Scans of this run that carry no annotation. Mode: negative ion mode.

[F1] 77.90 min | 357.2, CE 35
#1 [271.3,50]
#2 [285.3,33]
#3 [297.3,32]
#4 [323.3,76]
#5 [339.3,1000]
#6 [341.2,149]

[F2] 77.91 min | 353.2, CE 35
#1 [259.3,180]
#2 [269.4,35]
#3 [293.1,35]
#4 [309.3,57]
#5 [317.3,35]
#6 [335.3,1000]
#7 [337.3,228]

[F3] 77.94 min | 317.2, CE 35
#1 [299.3,1000]

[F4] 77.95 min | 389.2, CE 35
#1 [157.2,65]
#2 [171.0,98]
#3 [205.0,145]
#4 [214.9,79]
#5 [219.0,145]
#6 [233.1,169]
#7 [247.1,348]
#8 [261.2,447]
#9 [273.2,86]
#10 [275.2,507]
#11 [287.3,192]
#12 [289.3,294]
#13 [301.2,228]
#14 [303.2,92]
#15 [315.3,212]
#16 [343.1,79]
#17 [344.9,76]
#18 [353.2,100]
#19 [357.4,70]
#20 [371.3,1000]
#21 [372.2,228]
#22 [373.4,96]

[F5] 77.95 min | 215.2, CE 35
#1 [92.9,72]
#2 [126.8,39]
#3 [145.1,42]
#4 [154.9,96]
#5 [157.0,49]
#6 [168.9,248]
#7 [171.2,680]
#8 [173.1,70]
#9 [195.6,65]
#10 [197.0,1000]
#11 [199.3,369]

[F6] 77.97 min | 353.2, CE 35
#1 [243.1,30]
#2 [259.3,149]
#3 [271.1,35]
#4 [307.1,57]
#5 [309.1,51]
#6 [335.4,1000]
#7 [337.3,260]

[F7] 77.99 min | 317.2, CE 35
#1 [299.2,1000]

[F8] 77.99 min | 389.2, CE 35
#1 [157.2,129]
#2 [184.9,77]
#3 [201.3,82]
#4 [205.1,121]
#5 [219.1,113]
#6 [233.1,202]
#7 [247.1,428]
#8 [259.2,81]
#9 [261.2,318]
#10 [275.2,643]
#11 [287.3,171]
#12 [289.2,440]
#13 [301.3,112]
#14 [303.2,295]
#15 [315.1,111]
#16 [329.4,98]
#17 [343.3,139]
#18 [353.5,77]
#19 [361.3,87]
#20 [371.4,1000]
#21 [372.3,198]
#22 [373.4,165]

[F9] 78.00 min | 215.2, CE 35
#1 [85.0,57]
#2 [92.9,35]
#3 [101.0,36]
#4 [121.1,44]
#5 [153.2,99]
#6 [155.2,91]
#7 [157.0,43]
#8 [159.0,32]
#9 [169.2,343]
#10 [171.0,416]
#11 [179.1,43]
#12 [187.1,33]
#13 [187.9,31]
#14 [195.0,75]
#15 [197.0,1000]
#16 [199.1,121]

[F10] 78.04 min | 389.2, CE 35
#1 [157.1,90]
#2 [185.1,102]
#3 [187.2,80]
#4 [205.0,70]
#5 [233.1,208]
#6 [243.2,81]
#7 [247.2,360]
#8 [261.2,373]
#9 [273.2,87]
#10 [275.2,347]
#11 [287.2,79]
#12 [289.2,439]
#13 [301.3,175]
#14 [303.3,121]
#15 [315.2,105]
#16 [327.4,88]
#17 [329.4,86]
#18 [343.1,84]
#19 [345.2,81]
#20 [353.1,81]
#21 [371.4,1000]
#22 [372.6,98]

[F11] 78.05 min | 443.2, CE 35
#1 [142.9,253]
#2 [253.3,348]
#3 [277.4,432]
#4 [317.2,622]
#5 [333.8,245]
#6 [335.4,1000]
#7 [353.3,501]
#8 [355.3,753]
#9 [368.2,582]
#10 [371.3,332]
#11 [385.3,511]
#12 [387.3,648]
#13 [389.4,353]
#14 [396.1,376]
#15 [397.2,816]
#16 [398.3,613]
#17 [399.3,583]
#18 [406.2,314]
#19 [407.2,604]
#20 [424.1,355]
#21 [425.3,776]
#22 [427.3,298]

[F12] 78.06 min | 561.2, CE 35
#1 [215.0,205]
#2 [275.2,96]
#3 [313.4,149]
#4 [332.2,98]
#5 [342.4,127]
#6 [347.1,351]
#7 [443.1,138]
#8 [447.1,257]
#9 [449.6,539]
#10 [456.3,1000]
#11 [459.3,170]
#12 [465.3,181]
#13 [473.0,100]
#14 [493.2,245]
#15 [500.5,173]
#16 [501.8,253]
#17 [515.1,755]
#18 [516.8,502]
#19 [518.1,190]
#20 [525.5,119]
#21 [542.4,520]
#22 [544.3,101]

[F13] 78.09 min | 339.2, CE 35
#1 [183.0,55]
#2 [295.4,57]
#3 [321.3,1000]
#4 [321.9,50]
#5 [323.3,187]

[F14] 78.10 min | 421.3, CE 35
#1 [168.2,61]
#2 [217.1,64]
#3 [297.3,65]
#4 [299.1,61]
#5 [311.0,62]
#6 [323.1,75]
#7 [325.3,240]
#8 [335.0,73]
#9 [336.1,113]
#10 [339.3,467]
#11 [341.3,200]
#12 [349.2,181]
#13 [352.8,69]
#14 [357.3,789]
#15 [359.0,196]
#16 [375.2,507]
#17 [380.3,81]
#18 [383.1,116]
#19 [393.7,186]
#20 [398.2,99]
#21 [403.3,1000]
#22 [421.0,88]

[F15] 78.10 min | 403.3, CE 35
#1 [131.0,52]
#2 [188.8,97]
#3 [199.3,54]
#4 [229.1,76]
#5 [261.3,73]
#6 [291.3,93]
#7 [321.4,56]
#8 [323.6,39]
#9 [334.8,39]
#10 [339.3,348]
#11 [341.3,46]
#12 [343.3,67]
#13 [349.3,70]
#14 [357.1,548]
#15 [357.7,65]
#16 [358.9,117]
#17 [359.7,85]
#18 [361.0,44]
#19 [367.4,55]
#20 [385.2,1000]
#21 [386.1,78]
#22 [391.2,50]

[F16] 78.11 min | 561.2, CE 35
#1 [162.9,78]
#2 [369.5,53]
#3 [403.2,46]
#4 [417.3,33]
#5 [425.2,234]
#6 [443.2,44]
#7 [446.2,79]
#8 [447.3,130]
#9 [449.0,43]
#10 [450.1,101]
#11 [458.5,106]
#12 [492.3,76]
#13 [498.2,227]
#14 [507.4,118]
#15 [514.8,1000]
#16 [515.7,112]
#17 [517.3,41]
#18 [525.0,286]
#19 [526.4,61]
#20 [533.2,74]
#21 [543.2,726]
#22 [543.9,66]

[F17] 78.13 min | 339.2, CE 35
#1 [183.1,65]
#2 [293.1,31]
#3 [295.2,34]
#4 [311.3,34]
#5 [321.2,1000]
#6 [323.3,250]

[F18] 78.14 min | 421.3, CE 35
#1 [196.8,172]
#2 [257.2,199]
#3 [265.0,177]
#4 [317.2,87]
#5 [325.4,551]
#6 [334.2,152]
#7 [339.3,879]
#8 [340.0,211]
#9 [341.5,199]
#10 [343.5,84]
#11 [349.3,108]
#12 [356.7,465]
#13 [357.3,684]
#14 [359.3,335]
#15 [362.6,146]
#16 [365.6,93]
#17 [374.7,487]
#18 [375.4,171]
#19 [377.3,636]
#20 [385.3,253]
#21 [403.3,1000]
#22 [406.3,71]

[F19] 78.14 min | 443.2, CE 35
#1 [259.3,146]
#2 [271.2,148]
#3 [327.2,180]
#4 [335.2,216]
#5 [337.2,140]
#6 [339.4,562]
#7 [345.1,301]
#8 [353.2,269]
#9 [355.0,353]
#10 [385.2,253]
#11 [387.4,669]
#12 [388.6,477]
#13 [389.4,250]
#14 [397.2,343]
#15 [399.2,253]
#16 [400.2,280]
#17 [406.4,160]
#18 [407.2,1000]
#19 [408.1,256]
#20 [420.3,165]
#21 [424.5,646]
#22 [425.2,882]

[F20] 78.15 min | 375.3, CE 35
#1 [297.3,53]
#2 [300.9,59]
#3 [313.4,32]
#4 [315.3,34]
#5 [329.1,162]
#6 [331.2,94]
#7 [339.3,136]
#8 [341.2,47]
#9 [343.3,187]
#10 [347.2,61]
#11 [356.7,180]
#12 [357.4,1000]
#13 [359.2,167]

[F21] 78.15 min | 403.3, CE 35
#1 [130.9,54]
#2 [139.1,69]
#3 [179.2,47]
#4 [191.3,90]
#5 [211.3,55]
#6 [229.2,48]
#7 [231.5,75]
#8 [253.2,106]
#9 [267.4,47]
#10 [283.3,52]
#11 [291.1,51]
#12 [307.2,80]
#13 [311.2,112]
#14 [314.5,180]
#15 [339.3,1000]
#16 [345.3,45]
#17 [357.2,511]
#18 [359.5,86]
#19 [367.3,142]
#20 [369.4,57]
#21 [375.4,48]
#22 [385.3,597]

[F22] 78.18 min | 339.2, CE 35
#1 [183.1,82]
#2 [295.2,75]
#3 [321.3,1000]
#4 [323.2,200]

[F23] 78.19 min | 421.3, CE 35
#1 [152.8,50]
#2 [189.3,114]
#3 [292.1,44]
#4 [319.7,80]
#5 [321.1,154]
#6 [325.4,96]
#7 [337.2,49]
#8 [339.4,165]
#9 [357.3,1000]
#10 [359.6,43]
#11 [361.4,47]
#12 [363.3,76]
#13 [365.3,84]
#14 [375.1,477]
#15 [377.3,106]
#16 [383.1,67]
#17 [385.3,122]
#18 [394.4,55]
#19 [403.1,418]
#20 [404.1,79]
#21 [405.1,139]
#22 [417.1,48]

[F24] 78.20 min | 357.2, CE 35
#1 [325.4,51]
#2 [340.6,100]
#3 [341.3,1000]
#4 [343.1,146]

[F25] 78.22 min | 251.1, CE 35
#1 [85.0,74]
#2 [137.9,30]
#3 [149.7,68]
#4 [151.3,54]
#5 [155.2,62]
#6 [165.0,33]
#7 [169.1,99]
#8 [179.1,79]
#9 [183.1,62]
#10 [187.2,53]
#11 [188.9,60]
#12 [195.2,149]
#13 [199.0,43]
#14 [206.1,61]
#15 [207.0,364]
#16 [208.1,193]
#17 [209.0,526]
#18 [215.0,182]
#19 [222.2,52]
#20 [223.2,153]
#21 [233.1,364]
#22 [251.1,1000]

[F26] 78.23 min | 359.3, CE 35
#1 [313.2,32]
#2 [340.4,53]
#3 [341.3,1000]
#4 [342.3,38]
#5 [343.3,122]

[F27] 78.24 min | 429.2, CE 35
#1 [174.9,196]
#2 [227.0,141]
#3 [255.3,188]
#4 [263.2,604]
#5 [283.5,188]
#6 [321.3,304]
#7 [325.4,147]
#8 [339.5,649]
#9 [341.1,208]
#10 [343.0,665]
#11 [348.4,184]
#12 [355.6,159]
#13 [357.5,230]
#14 [361.1,304]
#15 [383.4,605]
#16 [385.3,176]
#17 [387.4,309]
#18 [392.3,146]
#19 [393.2,608]
#20 [394.0,250]
#21 [411.0,1000]
#22 [411.9,366]

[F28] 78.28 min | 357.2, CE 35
#1 [257.3,36]
#2 [271.2,33]
#3 [285.3,30]
#4 [299.3,34]
#5 [313.1,65]
#6 [323.2,85]
#7 [339.3,1000]
#8 [341.4,148]

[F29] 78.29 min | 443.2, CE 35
#1 [253.3,371]
#2 [262.5,254]
#3 [269.0,209]
#4 [337.0,223]
#5 [339.3,208]
#6 [353.5,291]
#7 [373.4,310]
#8 [374.8,247]
#9 [381.5,256]
#10 [383.5,260]
#11 [385.3,202]
#12 [387.5,500]
#13 [397.3,428]
#14 [398.0,223]
#15 [399.3,646]
#16 [401.2,287]
#17 [406.2,235]
#18 [407.2,733]
#19 [408.2,200]
#20 [424.2,337]
#21 [425.0,1000]
#22 [426.0,250]

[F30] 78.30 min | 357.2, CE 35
#1 [315.3,38]
#2 [325.3,38]
#3 [340.6,116]
#4 [341.3,1000]
#5 [342.7,56]
#6 [343.3,148]

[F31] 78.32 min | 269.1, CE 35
#1 [92.9,46]
#2 [99.0,69]
#3 [129.0,73]
#4 [155.3,119]
#5 [171.3,59]
#6 [193.2,37]
#7 [195.2,68]
#8 [207.2,527]
#9 [209.0,74]
#10 [211.1,121]
#11 [213.1,55]
#12 [223.0,47]
#13 [225.3,643]
#14 [239.3,64]
#15 [241.1,58]
#16 [250.6,85]
#17 [251.3,1000]
#18 [253.2,49]

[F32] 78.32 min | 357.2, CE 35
#1 [297.4,34]
#2 [313.2,35]
#3 [323.3,77]
#4 [339.3,1000]
#5 [341.4,156]

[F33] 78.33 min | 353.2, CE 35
#1 [259.3,94]
#2 [309.3,48]
#3 [317.3,31]
#4 [335.3,1000]
#5 [337.4,262]

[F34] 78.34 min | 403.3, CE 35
#1 [151.1,115]
#2 [152.8,209]
#3 [197.4,142]
#4 [227.4,88]
#5 [241.2,89]
#6 [257.1,216]
#7 [270.3,110]
#8 [309.3,110]
#9 [323.5,288]
#10 [327.7,74]
#11 [331.0,241]
#12 [339.5,871]
#13 [343.5,90]
#14 [345.3,109]
#15 [357.3,527]
#16 [359.2,281]
#17 [359.9,212]
#18 [367.3,84]
#19 [369.2,73]
#20 [373.1,75]
#21 [385.2,1000]
#22 [387.6,60]

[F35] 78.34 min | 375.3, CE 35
#1 [283.4,42]
#2 [297.4,55]
#3 [313.3,108]
#4 [314.9,43]
#5 [329.3,104]
#6 [330.2,64]
#7 [331.2,105]
#8 [338.7,66]
#9 [339.4,140]
#10 [343.5,58]
#11 [357.3,1000]
#12 [359.3,35]
#13 [365.9,65]

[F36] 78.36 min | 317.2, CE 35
#1 [299.2,1000]

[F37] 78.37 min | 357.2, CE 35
#1 [243.1,31]
#2 [285.3,39]
#3 [313.2,31]
#4 [323.4,74]
#5 [339.3,1000]
#6 [340.7,44]
#7 [341.4,154]

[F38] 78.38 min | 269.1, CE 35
#1 [82.9,57]
#2 [93.0,49]
#3 [99.0,49]
#4 [112.9,67]
#5 [127.2,86]
#6 [181.0,105]
#7 [197.3,108]
#8 [201.1,32]
#9 [205.7,148]
#10 [207.2,786]
#11 [211.1,40]
#12 [223.2,113]
#13 [223.9,31]
#14 [225.2,873]
#15 [225.9,101]
#16 [227.3,125]
#17 [239.5,69]
#18 [241.0,51]
#19 [249.1,64]
#20 [250.3,188]
#21 [251.3,1000]
#22 [253.2,108]

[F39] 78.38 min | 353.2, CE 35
#1 [169.3,30]
#2 [259.3,164]
#3 [285.2,56]
#4 [309.2,122]
#5 [311.2,39]
#6 [335.3,1000]
#7 [337.4,183]

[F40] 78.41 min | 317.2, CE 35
#1 [299.2,1000]

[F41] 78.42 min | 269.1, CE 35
#1 [80.8,39]
#2 [99.0,101]
#3 [127.0,69]
#4 [128.9,55]
#5 [132.0,116]
#6 [136.9,73]
#7 [153.0,70]
#8 [163.2,36]
#9 [189.1,70]
#10 [195.4,77]
#11 [205.2,34]
#12 [207.2,583]
#13 [209.4,50]
#14 [225.2,539]
#15 [227.1,157]
#16 [228.4,45]
#17 [233.1,46]
#18 [239.1,97]
#19 [241.2,58]
#20 [249.1,46]
#21 [251.3,1000]
#22 [269.0,36]

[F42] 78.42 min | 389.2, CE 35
#1 [159.0,98]
#2 [171.2,79]
#3 [191.1,122]
#4 [205.1,213]
#5 [219.2,205]
#6 [227.3,94]
#7 [233.2,244]
#8 [247.2,787]
#9 [259.2,143]
#10 [261.2,326]
#11 [275.3,1000]
#12 [289.3,736]
#13 [303.2,281]
#14 [315.3,333]
#15 [329.3,275]
#16 [335.0,86]
#17 [343.3,155]
#18 [345.2,101]
#19 [353.2,194]
#20 [371.2,928]
#21 [372.3,241]
#22 [373.3,184]

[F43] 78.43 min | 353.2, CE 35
#1 [183.1,36]
#2 [259.3,123]
#3 [309.3,81]
#4 [335.2,1000]
#5 [336.1,32]
#6 [337.3,205]

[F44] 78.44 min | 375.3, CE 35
#1 [151.0,46]
#2 [297.2,51]
#3 [313.4,77]
#4 [329.2,31]
#5 [331.2,83]
#6 [332.3,69]
#7 [339.1,174]
#8 [343.5,89]
#9 [357.3,1000]

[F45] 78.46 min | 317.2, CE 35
#1 [299.2,1000]

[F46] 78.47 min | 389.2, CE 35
#1 [129.2,70]
#2 [173.1,91]
#3 [205.1,160]
#4 [217.0,62]
#5 [219.1,250]
#6 [229.3,47]
#7 [233.2,259]
#8 [247.2,477]
#9 [261.2,273]
#10 [275.2,670]
#11 [289.3,651]
#12 [301.4,68]
#13 [303.3,220]
#14 [315.3,108]
#15 [329.4,155]
#16 [337.2,84]
#17 [343.1,130]
#18 [344.9,90]
#19 [353.3,176]
#20 [357.4,63]
#21 [371.3,1000]
#22 [372.3,146]

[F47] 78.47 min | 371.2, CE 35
#1 [267.4,36]
#2 [327.1,98]
#3 [335.4,82]
#4 [353.4,1000]
#5 [355.4,35]

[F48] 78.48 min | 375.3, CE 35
#1 [297.3,100]
#2 [311.2,35]
#3 [313.3,60]
#4 [315.4,57]
#5 [329.2,112]
#6 [331.1,84]
#7 [339.3,206]
#8 [341.1,99]
#9 [343.5,174]
#10 [346.2,36]
#11 [356.7,179]
#12 [357.4,1000]
#13 [359.2,32]

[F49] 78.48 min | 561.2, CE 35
#1 [242.9,141]
#2 [271.2,110]
#3 [333.3,122]
#4 [357.6,188]
#5 [363.2,127]
#6 [429.0,212]
#7 [431.2,120]
#8 [432.7,137]
#9 [437.2,154]
#10 [446.1,193]
#11 [447.5,156]
#12 [465.3,145]
#13 [479.1,223]
#14 [488.6,282]
#15 [496.5,137]
#16 [507.3,141]
#17 [514.5,319]
#18 [515.1,918]
#19 [516.5,275]
#20 [525.3,195]
#21 [542.8,1000]
#22 [543.6,511]

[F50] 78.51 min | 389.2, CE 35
#1 [143.2,67]
#2 [154.9,72]
#3 [172.9,104]
#4 [199.4,85]
#5 [205.0,73]
#6 [219.1,96]
#7 [227.2,57]
#8 [229.1,63]
#9 [233.1,349]
#10 [247.2,397]
#11 [257.5,89]
#12 [261.3,91]
#13 [275.2,733]
#14 [289.3,684]
#15 [303.3,198]
#16 [315.3,171]
#17 [329.4,192]
#18 [343.0,87]
#19 [353.4,260]
#20 [371.3,1000]
#21 [372.4,205]
#22 [373.4,106]

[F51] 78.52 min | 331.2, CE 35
#1 [285.1,31]
#2 [313.3,1000]

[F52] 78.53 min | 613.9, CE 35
#1 [282.8,329]
#2 [311.2,213]
#3 [339.0,157]
#4 [391.5,313]
#5 [427.3,156]
#6 [505.3,230]
#7 [515.1,197]
#8 [517.2,331]
#9 [521.7,304]
#10 [542.0,213]
#11 [549.9,200]
#12 [559.7,164]
#13 [567.0,457]
#14 [568.0,572]
#15 [568.9,415]
#16 [569.5,774]
#17 [577.3,249]
#18 [585.4,217]
#19 [587.6,299]
#20 [591.0,196]
#21 [595.5,791]
#22 [596.2,1000]

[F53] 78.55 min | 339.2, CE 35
#1 [183.0,62]
#2 [291.3,32]
#3 [295.1,69]
#4 [321.3,1000]
#5 [323.3,190]

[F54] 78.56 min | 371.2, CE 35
#1 [325.1,32]
#2 [327.2,61]
#3 [335.4,40]
#4 [339.3,35]
#5 [352.6,31]
#6 [353.3,1000]
#7 [355.3,51]

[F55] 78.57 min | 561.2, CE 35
#1 [225.1,105]
#2 [231.8,108]
#3 [264.7,118]
#4 [276.0,203]
#5 [357.1,121]
#6 [436.9,291]
#7 [449.1,124]
#8 [488.8,244]
#9 [494.0,101]
#10 [499.2,221]
#11 [504.0,100]
#12 [515.1,1000]
#13 [515.8,124]
#14 [516.6,212]
#15 [517.3,998]
#16 [518.4,188]
#17 [525.7,204]
#18 [531.5,129]
#19 [533.0,99]
#20 [539.0,152]
#21 [543.1,747]
#22 [561.6,121]

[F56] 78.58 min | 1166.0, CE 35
#1 [900.0,83]
#2 [1006.1,1000]
#3 [1119.0,148]
#4 [1122.1,74]
#5 [1146.9,44]

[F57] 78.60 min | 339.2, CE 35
#1 [294.9,46]
#2 [321.2,1000]
#3 [322.0,56]
#4 [323.4,132]

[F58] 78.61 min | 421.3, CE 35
#1 [251.0,39]
#2 [313.2,105]
#3 [321.2,169]
#4 [325.4,603]
#5 [335.2,57]
#6 [339.1,403]
#7 [343.2,141]
#8 [345.2,56]
#9 [353.2,61]
#10 [357.3,1000]
#11 [362.3,60]
#12 [363.2,55]
#13 [374.8,139]
#14 [375.4,200]
#15 [377.1,44]
#16 [383.3,99]
#17 [385.4,92]
#18 [403.2,789]
#19 [404.2,99]
#20 [406.2,56]
#21 [412.2,46]
#22 [413.0,84]

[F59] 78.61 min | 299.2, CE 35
#1 [169.2,34]
#2 [210.9,39]
#3 [221.3,32]
#4 [237.1,44]
#5 [253.3,160]
#6 [254.6,198]
#7 [255.2,1000]
#8 [256.2,67]
#9 [257.3,54]
#10 [263.1,144]
#11 [263.9,43]
#12 [281.2,986]
#13 [282.2,49]
#14 [283.2,444]

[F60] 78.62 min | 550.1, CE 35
#1 [201.8,194]
#2 [219.8,626]
#3 [279.0,48]
#4 [383.3,39]
#5 [400.3,50]
#6 [454.1,1000]
#7 [468.5,35]
#8 [481.9,81]
#9 [487.2,90]
#10 [497.0,69]
#11 [503.6,31]
#12 [504.4,109]
#13 [506.5,96]
#14 [507.4,32]
#15 [514.1,258]
#16 [518.3,46]
#17 [531.7,296]
#18 [532.8,92]

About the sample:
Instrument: LTQ-FT (Thermo Fisher Scientific)
Sample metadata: blank or medium control
Data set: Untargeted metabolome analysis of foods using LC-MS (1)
